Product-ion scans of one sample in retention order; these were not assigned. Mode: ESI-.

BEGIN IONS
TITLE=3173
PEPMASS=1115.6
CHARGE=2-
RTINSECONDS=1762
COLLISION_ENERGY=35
679.3 9
697.4 24
698.5 6
847.8 23
848.8 6
856.4 8
857.3 12
937.0 13
937.7 6
980.3 16
985.3 62
986.2 17
989.3 24
992.6 8
994.5 6
1028.9 7
1037.8 13
1049.4 13
1050.1 8
1058.5 100
1059.2 18
1085.9 27
1086.8 9
1089.4 7
1094.6 20
1095.3 24
1098.0 47
1098.7 78
1515.7 27
1516.7 27
1517.7 7
1873.8 7
1874.9 12
1970.9 28
1971.9 52
1973.0 24
END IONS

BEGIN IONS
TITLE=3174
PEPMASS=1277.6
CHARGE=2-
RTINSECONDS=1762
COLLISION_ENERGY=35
1106.8 2
1115.8 23
1136.6 5
1142.7 3
1148.5 2
1151.6 23
1157.6 14
1158.2 5
1166.7 2
1169.8 4
1172.7 3
1178.8 25
1187.7 100
1196.7 26
1217.6 2
1232.5 8
END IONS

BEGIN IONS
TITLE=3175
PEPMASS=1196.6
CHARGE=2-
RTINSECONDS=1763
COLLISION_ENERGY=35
1106.7 6
1115.8 100
1136.8 7
1142.7 7
1151.6 46
1152.2 14
1157.6 3
1166.9 4
1178.8 3
1979.9 21
END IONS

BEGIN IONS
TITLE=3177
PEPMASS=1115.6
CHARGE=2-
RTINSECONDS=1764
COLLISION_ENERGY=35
582.5 5
679.3 8
697.3 20
847.7 19
856.9 13
936.9 19
980.2 11
985.3 56
986.0 4
989.1 8
989.9 4
1037.3 10
1038.1 4
1040.8 5
1049.3 10
1050.0 5
1058.3 100
1059.1 5
1063.4 6
1084.9 6
1085.8 17
1089.6 5
1094.6 21
1095.3 13
1098.2 81
1099.2 10
1177.5 4
1452.9 5
1515.7 26
1516.8 17
1874.0 7
1875.0 6
1953.8 4
1971.0 44
1972.0 37
1973.0 5
END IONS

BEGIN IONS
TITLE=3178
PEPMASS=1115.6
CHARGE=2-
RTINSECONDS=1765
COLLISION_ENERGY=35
679.4 19
697.3 29
799.1 7
847.4 19
856.6 13
916.0 7
936.9 33
976.6 7
980.1 14
985.1 60
985.8 12
989.2 19
992.6 10
994.0 6
1037.0 9
1037.7 12
1049.0 10
1049.6 16
1058.1 100
1058.8 17
1085.5 24
1086.2 6
1089.6 9
1094.8 43
1098.0 88
1098.7 23
1177.7 7
1452.7 7
1498.9 7
1515.8 53
1516.8 10
1873.8 13
1875.2 5
1953.2 8
1970.9 85
1972.1 23
END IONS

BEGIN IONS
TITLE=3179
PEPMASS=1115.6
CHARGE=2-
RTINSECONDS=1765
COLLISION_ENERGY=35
679.4 11
697.4 19
698.5 10
799.1 6
847.4 7
848.3 6
856.8 13
936.9 18
937.6 16
977.3 7
980.3 10
985.3 54
986.1 11
989.3 13
990.0 7
1037.4 8
1038.1 7
1049.6 13
1050.4 11
1058.4 91
1059.2 23
1085.7 34
1086.7 9
1094.8 22
1095.7 11
1098.3 100
1099.3 26
1515.7 24
1516.7 22
1517.7 9
1873.9 8
1874.9 8
1955.0 6
1970.9 38
1971.9 47
1973.0 24
END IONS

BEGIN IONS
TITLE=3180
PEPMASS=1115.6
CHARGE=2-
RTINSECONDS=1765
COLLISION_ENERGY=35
679.4 7
680.4 6
697.3 11
698.4 11
847.9 11
848.7 7
857.0 8
857.6 7
937.0 10
937.8 20
980.8 14
985.8 70
989.7 20
1038.1 10
1049.5 8
1050.2 17
1058.8 100
1059.7 17
1085.3 6
1086.0 15
1086.8 22
1090.1 7
1095.3 32
1096.1 6
1098.5 73
1099.3 50
1516.0 13
1516.8 23
1517.8 16
1874.8 13
1876.0 5
1955.0 7
1971.0 11
1972.0 45
1972.9 41
1974.0 12
END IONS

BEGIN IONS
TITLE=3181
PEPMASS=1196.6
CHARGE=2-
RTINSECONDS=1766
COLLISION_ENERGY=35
1106.8 9
1115.7 100
1136.7 11
1142.8 6
1151.7 66
1157.7 3
1166.7 5
1178.7 3
1983.0 5
END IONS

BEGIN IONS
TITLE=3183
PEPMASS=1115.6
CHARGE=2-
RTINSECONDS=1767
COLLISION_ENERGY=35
679.3 8
680.3 9
697.4 15
698.4 9
799.6 7
847.8 8
848.6 11
857.4 12
937.3 21
938.1 9
980.8 11
985.5 32
986.2 30
989.8 19
1029.7 6
1037.9 10
1050.0 16
1051.0 7
1058.8 100
1059.6 17
1086.5 26
1095.4 20
1096.1 6
1098.5 54
1099.2 58
1107.2 5
1515.8 9
1516.7 25
1517.7 14
1874.7 6
1875.9 5
1954.8 10
1971.4 14
1972.1 26
1972.9 36
1973.9 14
END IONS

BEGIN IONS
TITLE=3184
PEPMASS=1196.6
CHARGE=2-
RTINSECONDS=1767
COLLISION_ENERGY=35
1106.4 8
1115.6 100
1127.4 4
1136.7 7
1142.6 5
1151.6 76
1157.6 3
1163.6 2
1166.5 5
1172.7 2
1178.7 7
1994.9 12
END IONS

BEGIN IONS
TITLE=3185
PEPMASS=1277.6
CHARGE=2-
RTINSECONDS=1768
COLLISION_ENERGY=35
1115.5 16
1149.1 4
1151.6 25
1157.6 6
1166.7 3
1169.8 8
1172.4 4
1178.6 27
1187.6 100
1190.8 2
1196.6 17
1223.9 3
1232.6 9
1247.3 4
1659.3 3
END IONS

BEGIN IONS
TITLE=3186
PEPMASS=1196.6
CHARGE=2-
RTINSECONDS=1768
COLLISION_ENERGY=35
1107.1 9
1115.9 100
1116.6 7
1136.6 4
1137.3 6
1142.9 6
1151.5 33
1152.2 52
1157.9 3
1166.9 3
1178.9 4
END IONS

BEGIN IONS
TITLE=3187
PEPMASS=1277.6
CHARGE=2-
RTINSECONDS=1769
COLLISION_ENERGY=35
1115.9 28
1116.6 5
1137.2 5
1143.1 3
1152.0 16
1158.0 12
1170.9 3
1173.2 2
1179.2 22
1188.1 100
1197.0 34
1218.2 4
1224.0 4
1233.0 18
END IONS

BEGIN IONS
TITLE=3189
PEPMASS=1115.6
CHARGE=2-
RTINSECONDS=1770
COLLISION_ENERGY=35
679.4 12
697.4 18
698.4 9
848.1 16
857.0 12
937.3 28
976.9 5
980.7 12
985.5 36
986.1 17
986.7 8
989.7 15
993.7 5
1038.1 14
1041.5 5
1049.6 5
1050.3 21
1058.6 51
1059.3 61
1085.5 10
1086.4 19
1087.3 5
1095.0 17
1095.7 20
1098.7 100
1099.6 19
1515.9 13
1516.8 25
1517.7 17
1875.1 7
1875.8 7
1954.9 5
1971.2 14
1972.0 41
1973.0 35
1974.0 10
END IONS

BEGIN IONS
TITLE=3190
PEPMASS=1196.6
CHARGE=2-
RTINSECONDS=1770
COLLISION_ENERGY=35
1106.7 6
1115.6 100
1136.8 13
1142.5 6
1151.6 60
1157.6 2
1166.7 11
1178.6 5
END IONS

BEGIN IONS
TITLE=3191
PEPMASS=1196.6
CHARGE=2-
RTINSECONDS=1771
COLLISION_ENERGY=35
1106.9 7
1115.8 100
1116.6 8
1136.9 9
1143.0 7
1151.9 74
1152.6 7
1157.9 6
1166.9 6
1178.5 3
END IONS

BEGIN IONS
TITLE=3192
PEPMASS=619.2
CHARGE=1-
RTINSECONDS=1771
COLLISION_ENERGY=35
231.1 3
419.1 4
438.1 4
456.4 7
457.3 14
528.4 2
531.5 3
537.6 9
555.4 8
565.3 11
573.1 100
574.2 4
575.5 2
580.9 2
583.2 2
583.8 9
587.1 3
588.3 5
589.0 2
596.9 10
600.3 4
601.4 18
END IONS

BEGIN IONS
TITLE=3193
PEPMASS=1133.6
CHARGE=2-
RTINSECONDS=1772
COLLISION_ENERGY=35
620.3 8
735.2 8
942.5 11
1004.1 25
1077.5 24
1083.6 43
1090.2 10
1105.0 8
1113.7 20
1355.2 13
1498.9 7
1601.5 5
1640.7 10
1875.1 18
1885.6 4
1894.2 28
1899.0 6
1904.1 8
1935.1 24
1945.1 11
1965.4 100
1978.1 3
1979.0 11
1987.2 8
1991.2 30
END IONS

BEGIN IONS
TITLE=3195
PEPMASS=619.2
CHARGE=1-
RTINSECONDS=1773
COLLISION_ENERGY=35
368.4 4
389.1 4
401.0 3
403.0 6
440.3 3
456.4 3
481.4 4
508.6 7
519.5 4
530.8 7
541.8 7
545.6 4
554.2 2
558.4 8
573.2 100
582.4 12
583.3 3
602.3 8
END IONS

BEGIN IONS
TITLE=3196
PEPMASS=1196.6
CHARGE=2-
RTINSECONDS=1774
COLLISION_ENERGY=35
1106.9 8
1115.9 100
1116.7 6
1136.9 8
1142.9 9
1151.9 76
1152.7 8
1157.7 3
1166.8 5
1179.0 5
END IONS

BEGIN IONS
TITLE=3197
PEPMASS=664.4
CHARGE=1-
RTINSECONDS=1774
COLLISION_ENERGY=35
476.4 3
574.3 3
634.4 100
635.5 2
646.5 35
647.5 2
END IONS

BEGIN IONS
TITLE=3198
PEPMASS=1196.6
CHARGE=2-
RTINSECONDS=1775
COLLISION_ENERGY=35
1107.5 7
1115.7 3
1116.6 100
1137.4 10
1143.1 3
1152.4 54
1153.1 9
1158.4 3
1167.4 4
1179.0 2
END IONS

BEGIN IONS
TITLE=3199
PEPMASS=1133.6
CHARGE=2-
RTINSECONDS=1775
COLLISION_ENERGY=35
791.2 30
978.9 27
984.2 26
1018.5 19
1043.4 29
1055.7 65
1077.3 31
1088.7 65
1100.9 100
1115.3 18
1116.6 26
1875.3 84
1893.7 50
1940.2 29
1943.9 21
1964.9 52
1992.1 14
END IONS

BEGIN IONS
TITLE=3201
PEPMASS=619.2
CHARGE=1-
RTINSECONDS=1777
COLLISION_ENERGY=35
336.9 3
354.4 3
397.3 4
411.4 2
457.4 6
462.0 5
465.5 4
504.6 2
527.3 3
528.8 19
531.2 3
557.1 10
573.3 100
583.0 31
591.9 5
596.1 11
600.1 9
END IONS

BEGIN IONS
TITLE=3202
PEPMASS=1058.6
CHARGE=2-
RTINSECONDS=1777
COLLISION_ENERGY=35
454.2 5
566.4 5
583.3 11
677.7 4
735.3 3
791.1 6
799.7 20
923.7 7
932.3 8
936.9 36
937.7 7
973.5 6
976.5 4
985.3 46
986.1 7
992.6 4
994.3 100
995.3 4
997.6 5
1019.6 4
1027.9 8
1029.0 11
1029.7 11
1037.8 25
1040.9 4
1041.9 26
1049.9 3
1515.8 24
1516.7 16
1599.7 3
1873.9 7
1875.0 6
1953.9 3
1970.9 33
1972.0 19
1972.8 3
END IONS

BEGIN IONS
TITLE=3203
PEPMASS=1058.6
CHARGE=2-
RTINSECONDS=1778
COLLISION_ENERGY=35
454.4 5
566.2 6
583.4 14
601.2 5
677.5 7
735.0 11
791.2 11
799.6 16
923.6 15
928.8 6
932.0 17
932.6 7
936.8 50
937.6 5
973.3 7
976.7 7
980.7 8
985.1 47
985.8 28
992.7 7
994.1 100
994.7 41
997.5 5
1028.0 7
1029.2 24
1036.7 7
1037.8 36
1041.3 46
1452.8 4
1515.8 47
1516.9 10
1874.0 14
1875.0 6
1954.0 5
1970.9 51
1971.8 24
END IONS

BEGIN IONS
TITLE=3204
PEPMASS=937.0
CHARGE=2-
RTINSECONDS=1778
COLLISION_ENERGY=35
340.2 15
517.4 7
583.4 8
678.2 100
696.7 5
738.0 5
744.5 5
745.8 4
746.7 17
753.5 6
766.2 10
810.5 47
811.3 31
859.0 10
859.6 5
864.6 6
871.6 7
872.3 8
876.5 5
907.1 6
916.0 59
916.8 51
919.5 5
920.4 12
928.4 29
929.1 6
992.6 11
997.7 8
1018.4 8
1120.7 4
1177.6 4
1356.7 51
1357.8 34
1358.7 13
1515.8 14
1516.8 16
END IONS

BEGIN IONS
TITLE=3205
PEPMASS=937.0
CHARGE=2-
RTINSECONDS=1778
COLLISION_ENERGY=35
340.3 13
358.2 5
573.1 6
583.4 6
659.5 5
678.2 100
727.5 7
744.6 10
747.0 9
753.6 5
766.2 7
810.7 36
831.6 6
849.7 4
859.4 30
863.2 7
864.3 7
871.5 4
872.2 7
906.9 11
916.0 68
916.7 46
919.5 10
920.3 6
928.4 32
992.7 4
998.1 8
1018.6 7
1137.8 6
1146.4 5
1356.7 47
1357.7 30
1472.6 8
1498.8 4
1515.7 20
1516.8 9
END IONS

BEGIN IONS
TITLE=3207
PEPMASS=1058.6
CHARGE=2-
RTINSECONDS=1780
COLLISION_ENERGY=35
454.3 3
566.4 5
583.3 10
735.3 5
790.9 4
791.6 4
799.7 14
867.7 4
923.6 4
932.2 9
936.8 31
937.6 5
973.3 5
976.8 5
980.8 4
985.4 66
992.6 4
994.3 100
995.2 7
1028.4 11
1029.1 8
1029.7 7
1036.6 4
1037.8 25
1041.0 7
1041.8 32
1050.0 3
1515.8 19
1516.8 18
1873.9 7
1875.0 5
1953.9 4
1971.0 23
1971.9 21
1972.9 5
1999.3 12
END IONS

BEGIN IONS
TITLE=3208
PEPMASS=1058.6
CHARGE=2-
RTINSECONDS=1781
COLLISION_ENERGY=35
339.2 4
454.3 4
566.3 5
583.4 9
735.0 5
791.0 5
799.6 13
867.8 3
923.5 5
932.2 7
936.8 31
964.0 3
973.3 4
976.7 7
980.7 4
985.3 40
986.1 4
992.4 4
994.2 100
1019.2 4
1028.2 12
1029.0 8
1029.7 4
1037.5 13
1038.2 6
1040.9 8
1041.7 27
1177.7 4
1452.7 3
1515.7 27
1516.9 10
1873.9 11
1874.9 3
1971.0 29
1971.9 19
1991.3 95
END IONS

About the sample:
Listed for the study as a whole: food metagenome, blank sample
Acquired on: LTQ-FT (Thermo Fisher Scientific)
Sample: food: Bread; organism: food metagenome
Title: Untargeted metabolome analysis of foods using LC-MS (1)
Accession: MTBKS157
